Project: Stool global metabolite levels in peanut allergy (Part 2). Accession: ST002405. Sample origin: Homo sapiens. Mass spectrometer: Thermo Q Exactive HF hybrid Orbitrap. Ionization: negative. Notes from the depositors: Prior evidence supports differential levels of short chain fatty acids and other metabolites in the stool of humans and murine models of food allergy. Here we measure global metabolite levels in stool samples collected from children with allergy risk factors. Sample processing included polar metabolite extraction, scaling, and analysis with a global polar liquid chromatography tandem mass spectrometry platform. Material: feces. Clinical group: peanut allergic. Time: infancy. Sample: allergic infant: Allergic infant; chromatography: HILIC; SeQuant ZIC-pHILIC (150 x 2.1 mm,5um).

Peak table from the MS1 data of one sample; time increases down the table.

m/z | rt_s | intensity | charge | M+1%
317.1241 | 383 | 1.3e5 | - | -
222.9915 | 383 | 1.2e5 | - | -
134.0533 | 383 | 1.0e5 | - | -
114.0553 | 383 | 9.4e4 | - | -
205.0715 | 383 | 8.6e4 | - | -
383.0442 | 383 | 8.0e4 | - | -
315.1272 | 383 | 7.2e4 | - | -
250.1042 | 383 | 6.9e4 | - | -
407.1670 | 383 | 6.2e4 | - | -
88.0476 | 383 | 6.1e4 | - | -
343.0591 | 383 | 6.1e4 | - | -
255.6324 | 383 | 6.1e4 | - | -
135.0305 | 385 | 2.0e5 | - | -
218.0445 | 385 | 9.0e4 | - | -
258.0076 | 386 | 9.3e4 | - | -
259.5043 | 386 | 8.6e4 | - | -
116.0709 | 386 | 7.5e4 | - | -
315.1200 | 386 | 5.9e4 | - | -
283.1187 | 388 | 3.2e5 | 1 | 10
229.0981 | 388 | 2.7e5 | 1 | 10
143.0706 | 388 | 9.1e4 | - | -
117.0550 | 388 | 8.9e4 | - | -
226.0832 | 388 | 7.3e4 | - | -
127.0394 | 388 | 6.9e4 | - | -
164.0307 | 388 | 6.5e4 | - | -
420.1989 | 388 | 6.4e4 | - | -
385.0597 | 389 | 2.2e5 | - | -
134.0467 | 389 | 1.6e5 | - | -
229.0712 | 389 | 8.4e4 | - | -
162.0485 | 389 | 7.1e4 | - | -
187.0502 | 389 | 5.8e4 | - | -
106.0402 | 389 | 5.7e4 | - | -
125.0002 | 390 | 2.5e5 | - | -
274.1408 | 390 | 1.7e5 | - | -
141.0550 | 390 | 1.2e5 | - | -
291.0876 | 390 | 8.5e4 | - | -
112.0397 | 390 | 7.3e4 | - | -
135.0444 | 390 | 7.0e4 | - | -
135.0305 | 392 | 3.7e5 | - | -
133.0218 | 392 | 2.0e5 | - | -
189.0598 | 392 | 1.2e5 | - | -
142.0504 | 392 | 1.1e5 | - | -
193.5822 | 392 | 1.1e5 | - | -
429.1986 | 392 | 7.4e4 | - | -
88.0394 | 392 | 7.3e4 | - | -
548.2472 | 392 | 6.9e4 | - | -
133.0771 | 393 | 2.1e5 | - | -
173.0816 | 393 | 2.1e5 | - | -
267.1237 | 393 | 1.4e5 | - | -
188.9858 | 393 | 1.3e5 | - | -
287.0536 | 393 | 1.2e5 | - | -
82.9530 | 393 | 1.0e5 | - | -
304.1307 | 393 | 8.9e4 | - | -
229.0719 | 393 | 8.3e4 | - | -
262.0833 | 393 | 5.8e4 | - | -
127.0506 | 393 | 5.7e4 | - | -
232.1188 | 394 | 2.2e5 | 1 | 13
121.0287 | 394 | 1.0e5 | - | -
201.0401 | 394 | 7.9e4 | - | -
375.1084 | 394 | 7.6e4 | - | -
301.1659 | 394 | 6.9e4 | - | -
188.0746 | 394 | 6.1e4 | - | -
280.0859 | 396 | 2.0e5 | - | -
119.0342 | 396 | 1.9e5 | - | -
210.1255 | 396 | 9.2e4 | - | -
144.0297 | 396 | 6.8e4 | - | -
208.0610 | 396 | 6.7e4 | - | -
252.0879 | 396 | 5.9e4 | - | -
240.0875 | 396 | 5.8e4 | - | -
133.0781 | 398 | 1.8e5 | - | -
117.0548 | 398 | 9.0e4 | - | -
122.0241 | 398 | 5.6e4 | - | -
238.0719 | 399 | 1.9e5 | - | -
93.0336 | 399 | 1.3e5 | - | -
141.0552 | 399 | 1.0e5 | - | -
127.0505 | 399 | 1.0e5 | - | -
101.0599 | 399 | 7.7e4 | - | -
115.0448 | 399 | 7.6e4 | - | -
131.0343 | 399 | 6.1e4 | - | -
133.0223 | 401 | 1.8e5 | - | -
167.0345 | 401 | 1.5e5 | - | -
182.0536 | 401 | 1.4e5 | - | -
93.0001 | 401 | 1.1e5 | - | -
135.0542 | 401 | 7.3e4 | - | -
367.0131 | 401 | 6.5e4 | - | -
157.0614 | 402 | 3.0e5 | - | -
380.9923 | 402 | 2.2e5 | 1 | 23
216.0875 | 402 | 1.9e5 | - | -
223.0644 | 402 | 1.8e5 | - | -
235.0757 | 402 | 1.8e5 | - | -
201.0878 | 402 | 1.7e5 | - | -
93.0005 | 402 | 1.1e5 | - | -
175.0607 | 402 | 1.0e5 | - | -
199.0724 | 402 | 9.2e4 | - | -
472.1028 | 402 | 8.5e4 | - | -
190.0715 | 402 | 8.2e4 | - | -
125.0350 | 402 | 5.7e4 | - | -
84.0080 | 404 | 4.3e5 | - | -
159.0771 | 404 | 2.2e5 | - | -
144.0660 | 404 | 2.0e5 | - | -
388.1728 | 404 | 7.9e4 | - | -
256.0513 | 404 | 7.8e4 | - | -
147.0293 | 406 | 4.3e5 | - | -
187.0720 | 406 | 1.9e5 | - | -
196.0282 | 406 | 1.2e5 | - | -
143.1071 | 406 | 1.0e5 | - | -
172.0070 | 406 | 6.3e4 | - | -
218.1228 | 406 | 5.8e4 | - | -
113.0348 | 407 | 1.7e5 | - | -
281.1142 | 407 | 1.5e5 | - | -
90.9702 | 407 | 1.2e5 | - | -
165.0552 | 407 | 1.0e5 | - | -
211.0724 | 407 | 9.8e4 | - | -
300.1202 | 407 | 8.4e4 | - | -
244.1190 | 407 | 6.1e4 | - | -
129.0186 | 409 | 3.9e5 | - | -
245.0929 | 409 | 3.0e5 | 1 | 12
244.4987 | 409 | 2.2e5 | - | -
209.0564 | 409 | 2.1e5 | - | -
207.0507 | 409 | 2.0e5 | - | -
173.0450 | 409 | 1.7e5 | - | -
436.1935 | 409 | 1.6e5 | - | -
303.1020 | 409 | 1.3e5 | - | -
799.2614 | 409 | 1.2e5 | - | -
277.0830 | 409 | 1.1e5 | - | -
162.0660 | 409 | 9.3e4 | - | -
377.1567 | 409 | 9.0e4 | - | -
472.2301 | 409 | 8.5e4 | - | -
199.0719 | 409 | 8.0e4 | - | -
210.1259 | 409 | 7.6e4 | - | -
114.9351 | 409 | 5.8e4 | - | -
332.0988 | 411 | 1.0e5 | - | -
234.0981 | 411 | 9.4e4 | - | -
476.2249 | 411 | 8.4e4 | - | -
137.0239 | 411 | 7.6e4 | - | -
123.9014 | 411 | 6.6e4 | - | -
131.0342 | 411 | 5.9e4 | - | -
100.9847 | 412 | 3.2e5 | - | -
287.1500 | 412 | 1.3e5 | - | -
110.9984 | 412 | 1.1e5 | - | -
103.0206 | 412 | 6.1e4 | - | -
116.0708 | 414 | 3.4e5 | - | -
215.0229 | 414 | 2.4e5 | - | -
249.0074 | 414 | 2.3e5 | - | -
253.1305 | 414 | 1.9e5 | - | -
96.9688 | 414 | 7.1e4 | - | -
103.0579 | 414 | 6.8e4 | - | -
203.0562 | 414 | 5.7e4 | - | -
509.1259 | 416 | 4.2e5 | 1 | 22
344.1826 | 416 | 3.1e5 | - | -
225.1241 | 416 | 2.1e5 | - | -
164.0321 | 416 | 1.9e5 | - | -
469.1575 | 416 | 1.7e5 | - | -
324.0230 | 416 | 1.7e5 | - | -
215.0558 | 416 | 1.7e5 | - | -
231.0984 | 416 | 1.4e5 | - | -
111.0400 | 416 | 1.3e5 | - | -
206.0489 | 416 | 8.4e4 | - | -
104.0426 | 416 | 8.3e4 | - | -
404.1308 | 416 | 7.5e4 | - | -
115.0756 | 416 | 7.2e4 | - | -
126.0190 | 416 | 6.7e4 | - | -
168.0660 | 417 | 1.9e5 | - | -
237.0989 | 417 | 1.6e5 | - | -
137.0236 | 417 | 8.0e4 | - | -
189.0953 | 417 | 7.2e4 | - | -
176.0559 | 417 | 7.2e4 | - | -
268.0938 | 417 | 6.7e4 | - | -
408.1413 | 417 | 6.4e4 | - | -
185.0927 | 419 | 3.4e5 | - | -
85.0284 | 419 | 2.5e5 | - | -
273.0882 | 419 | 1.2e5 | - | -
440.0760 | 419 | 1.1e5 | - | -
180.0662 | 419 | 7.5e4 | - | -
276.1024 | 419 | 7.4e4 | - | -
116.0344 | 419 | 6.9e4 | - | -
245.0778 | 421 | 3.4e5 | 1 | 13
304.1515 | 421 | 2.5e5 | 1 | 15
241.0829 | 421 | 2.0e5 | - | -
447.1735 | 421 | 1.1e5 | - | -
275.0774 | 421 | 8.7e4 | - | -
156.0660 | 421 | 7.3e4 | - | -
143.0344 | 421 | 7.2e4 | - | -
311.1089 | 421 | 6.4e4 | - | -
160.0975 | 421 | 5.9e4 | - | -
171.5870 | 422 | 1.3e5 | - | -
101.0235 | 422 | 1.3e5 | - | -
293.1437 | 422 | 7.2e4 | - | -
135.0443 | 422 | 6.8e4 | - | -
216.0510 | 422 | 5.6e4 | - | -
98.0237 | 422 | 5.6e4 | - | -
164.0338 | 424 | 3.6e5 | - | -
139.0506 | 424 | 2.3e5 | - | -
147.0446 | 424 | 2.0e5 | - | -
116.0709 | 424 | 1.9e5 | - | -
165.0685 | 424 | 1.0e5 | - | -
159.0407 | 424 | 1.0e5 | - | -
274.9804 | 424 | 6.3e4 | - | -
164.1094 | 425 | 4.0e5 | 1 | 10
149.0450 | 425 | 3.5e5 | - | -
191.0556 | 425 | 2.0e5 | - | -
314.1357 | 425 | 1.8e5 | - | -
350.1091 | 425 | 1.2e5 | - | -
200.0925 | 425 | 9.7e4 | - | -
177.0762 | 425 | 6.7e4 | - | -
143.0345 | 425 | 6.3e4 | - | -
305.0880 | 425 | 5.6e4 | - | -
219.0325 | 427 | 3.5e5 | 2 | 20
89.0388 | 427 | 3.3e5 | - | -
117.0548 | 427 | 3.1e5 | - | -
222.0768 | 427 | 3.1e5 | - | -
245.0301 | 427 | 1.6e5 | - | -
251.1037 | 427 | 1.6e5 | - | -
288.1088 | 427 | 1.4e5 | - | -
136.0337 | 427 | 1.3e5 | - | -
259.0824 | 427 | 8.7e4 | - | -
142.0176 | 427 | 7.5e4 | - | -
407.1491 | 427 | 7.5e4 | - | -
171.1388 | 427 | 7.3e4 | - | -
298.1045 | 427 | 6.8e4 | - | -
166.0798 | 427 | 6.4e4 | - | -
291.0983 | 427 | 6.3e4 | - | -
175.0436 | 427 | 6.1e4 | - | -
135.0586 | 427 | 5.9e4 | - | -
93.0336 | 428 | 1.8e5 | - | -
87.0076 | 428 | 1.4e5 | - | -
231.0620 | 428 | 1.1e5 | - | -
197.0450 | 428 | 1.0e5 | - | -
229.0827 | 428 | 9.6e4 | - | -
279.0720 | 428 | 9.0e4 | - | -
115.0392 | 428 | 6.2e4 | - | -
92.0207 | 428 | 5.8e4 | - | -
96.9688 | 430 | 8.1e4 | - | -
265.1365 | 430 | 7.0e4 | - | -
95.9792 | 430 | 6.3e4 | - | -
171.1385 | 430 | 6.1e4 | - | -
89.0079 | 431 | 3.5e5 | - | -
379.1720 | 431 | 2.8e5 | - | -
239.1134 | 431 | 1.7e5 | - | -
157.0126 | 431 | 1.3e5 | - | -
480.2199 | 431 | 1.2e5 | - | -
278.1243 | 431 | 7.9e4 | - | -
187.0666 | 431 | 7.7e4 | - | -
178.5664 | 431 | 7.1e4 | - | -
114.9354 | 431 | 6.4e4 | - | -
212.0560 | 433 | 2.4e5 | - | -
143.1069 | 433 | 1.2e5 | - | -
176.0558 | 433 | 1.1e5 | - | -
151.0736 | 433 | 1.1e5 | - | -
85.0285 | 433 | 1.0e5 | - | -
335.1458 | 433 | 8.6e4 | - | -
143.0346 | 433 | 8.2e4 | - | -
88.0394 | 433 | 8.1e4 | - | -
189.0959 | 433 | 7.2e4 | - | -
277.0928 | 433 | 6.8e4 | - | -
116.0346 | 433 | 6.3e4 | - | -
71.0127 | 434 | 3.4e5 | - | -
357.2505 | 434 | 1.5e5 | - | -
204.1068 | 434 | 1.5e5 | - | -
406.1832 | 434 | 1.4e5 | - | -
143.0458 | 434 | 1.4e5 | - | -
90.9703 | 434 | 1.2e5 | - | -
108.0524 | 434 | 1.0e5 | - | -
264.9790 | 434 | 1.0e5 | - | -
135.0444 | 434 | 8.6e4 | - | -
245.1333 | 434 | 8.3e4 | - | -
285.0440 | 434 | 8.1e4 | - | -
305.0514 | 434 | 7.3e4 | - | -
531.1205 | 434 | 7.3e4 | - | -
216.1066 | 434 | 5.9e4 | - | -
165.0220 | 436 | 2.7e5 | - | -
203.0669 | 436 | 2.4e5 | - | -
166.0537 | 436 | 2.3e5 | - | -
261.0728 | 436 | 1.5e5 | - | -
247.0458 | 436 | 1.4e5 | - | -
282.1097 | 436 | 8.9e4 | - | -
227.0667 | 436 | 8.5e4 | - | -
261.0616 | 436 | 8.1e4 | - | -
91.0550 | 436 | 6.3e4 | - | -
322.1505 | 436 | 6.0e4 | - | -
194.5627 | 436 | 6.0e4 | - | -
327.1676 | 436 | 5.9e4 | - | -
321.0826 | 436 | 5.6e4 | - | -
106.0414 | 437 | 3.7e5 | - | -
100.9847 | 437 | 3.3e5 | - | -
145.0497 | 437 | 1.9e5 | - | -
244.0938 | 437 | 1.3e5 | - | -
327.1310 | 437 | 1.2e5 | - | -
231.0507 | 437 | 1.1e5 | - | -
150.0658 | 437 | 1.1e5 | - | -
226.0832 | 437 | 1.1e5 | - | -
225.0766 | 437 | 8.5e4 | - | -
390.1336 | 437 | 8.3e4 | - | -
249.0615 | 437 | 7.9e4 | - | -
359.2018 | 437 | 6.8e4 | - | -
262.0869 | 437 | 6.4e4 | - | -
194.0454 | 437 | 6.3e4 | - | -
89.0382 | 439 | 4.1e5 | - | -
89.0079 | 439 | 3.7e5 | - | -
100.9846 | 439 | 3.3e5 | - | -
261.1091 | 439 | 3.1e5 | 1 | 18
253.1193 | 439 | 2.5e5 | 1 | 21
200.0560 | 439 | 1.7e5 | - | -
217.0824 | 439 | 1.1e5 | - | -
173.0450 | 439 | 1.1e5 | - | -
471.0997 | 439 | 1.1e5 | - | -
135.0113 | 439 | 1.1e5 | - | -
127.0393 | 439 | 9.5e4 | - | -
237.0371 | 439 | 7.0e4 | - | -
187.0719 | 440 | 3.1e5 | - | -
113.0348 | 440 | 2.0e5 | - | -
151.0054 | 440 | 1.6e5 | - | -
331.1620 | 440 | 1.6e5 | - | -
362.1467 | 440 | 1.2e5 | - | -
149.0810 | 440 | 7.5e4 | - | -
125.0348 | 440 | 6.9e4 | - | -
358.1411 | 440 | 6.8e4 | - | -
235.1183 | 440 | 6.5e4 | - | -
204.0509 | 440 | 5.6e4 | - | -
174.0766 | 442 | 3.5e5 | - | -
251.1148 | 442 | 2.5e5 | - | -
145.0771 | 442 | 1.7e5 | - | -
165.0553 | 442 | 8.4e4 | - | -
201.0401 | 442 | 6.8e4 | - | -
108.0206 | 442 | 6.2e4 | - | -
769.2511 | 442 | 5.7e4 | - | -
106.0415 | 444 | 3.3e5 | - | -
151.0723 | 444 | 1.5e5 | - | -
135.0114 | 444 | 1.2e5 | - | -
158.0451 | 444 | 8.6e4 | - | -
359.1572 | 444 | 7.7e4 | - | -
114.0552 | 444 | 7.3e4 | - | -
151.0066 | 444 | 6.8e4 | - | -
555.1201 | 444 | 6.3e4 | - | -
195.0869 | 445 | 3.7e5 | - | -
301.1402 | 445 | 3.1e5 | - | -
142.6652 | 445 | 1.6e5 | - | -
127.0394 | 445 | 1.1e5 | - | -
128.0526 | 445 | 8.9e4 | - | -
129.0186 | 445 | 8.7e4 | - | -
457.1928 | 445 | 5.9e4 | - | -
112.0394 | 445 | 5.7e4 | - | -
146.0450 | 446 | 1.6e5 | - | -
151.0254 | 446 | 1.5e5 | - | -
150.0660 | 446 | 1.1e5 | - | -
251.0770 | 446 | 1.0e5 | - | -
143.0085 | 446 | 1.0e5 | - | -
157.0500 | 446 | 9.1e4 | - | -
234.0441 | 446 | 8.6e4 | - | -
142.6979 | 446 | 6.6e4 | - | -
228.0986 | 448 | 3.6e5 | - | -
141.0553 | 448 | 1.8e5 | - | -
173.0813 | 448 | 1.3e5 | - | -
93.0337 | 448 | 1.2e5 | - | -
119.0341 | 448 | 1.1e5 | - | -
117.0549 | 448 | 9.1e4 | - | -
184.0613 | 448 | 5.9e4 | - | -
323.1348 | 448 | 5.8e4 | - | -
188.0925 | 449 | 2.2e5 | - | -
144.1048 | 449 | 1.9e5 | - | -
187.0660 | 449 | 1.8e5 | - | -
376.1443 | 449 | 1.2e5 | - | -
143.1322 | 449 | 1.1e5 | - | -
184.0606 | 449 | 9.9e4 | - | -
143.0486 | 449 | 8.0e4 | - | -
340.0886 | 449 | 7.1e4 | - | -
245.0665 | 451 | 2.5e5 | - | -
240.0361 | 451 | 2.4e5 | - | -
142.6658 | 451 | 2.2e5 | - | -
143.4771 | 451 | 2.1e5 | - | -
347.1457 | 451 | 2.0e5 | - | -
287.1499 | 451 | 1.5e5 | - | -
219.0772 | 451 | 1.5e5 | - | -
305.0876 | 451 | 1.3e5 | - | -
301.1517 | 451 | 1.2e5 | - | -
210.0251 | 451 | 1.1e5 | - | -
235.0821 | 451 | 9.2e4 | - | -
277.0932 | 451 | 8.7e4 | - | -
125.0598 | 451 | 7.2e4 | - | -
143.4449 | 451 | 5.8e4 | - | -
177.0398 | 453 | 2.2e5 | - | -
237.0878 | 453 | 2.0e5 | - | -
135.0114 | 453 | 2.0e5 | - | -
90.0268 | 453 | 1.2e5 | - | -
368.0831 | 453 | 1.1e5 | - | -
315.1200 | 453 | 1.0e5 | - | -
215.1400 | 453 | 9.9e4 | - | -
88.0474 | 453 | 9.2e4 | - | -
94.0288 | 453 | 9.0e4 | - | -
150.0552 | 453 | 8.9e4 | - | -
151.0606 | 453 | 7.6e4 | - | -
262.0935 | 453 | 6.7e4 | - | -
232.0284 | 453 | 6.7e4 | - | -
142.0506 | 453 | 6.2e4 | - | -
769.7529 | 453 | 6.1e4 | - | -
215.0823 | 454 | 3.7e5 | - | -
101.0234 | 454 | 1.7e5 | - | -
170.0566 | 454 | 1.7e5 | - | -
178.5946 | 454 | 1.2e5 | - | -
325.1406 | 454 | 9.6e4 | - | -
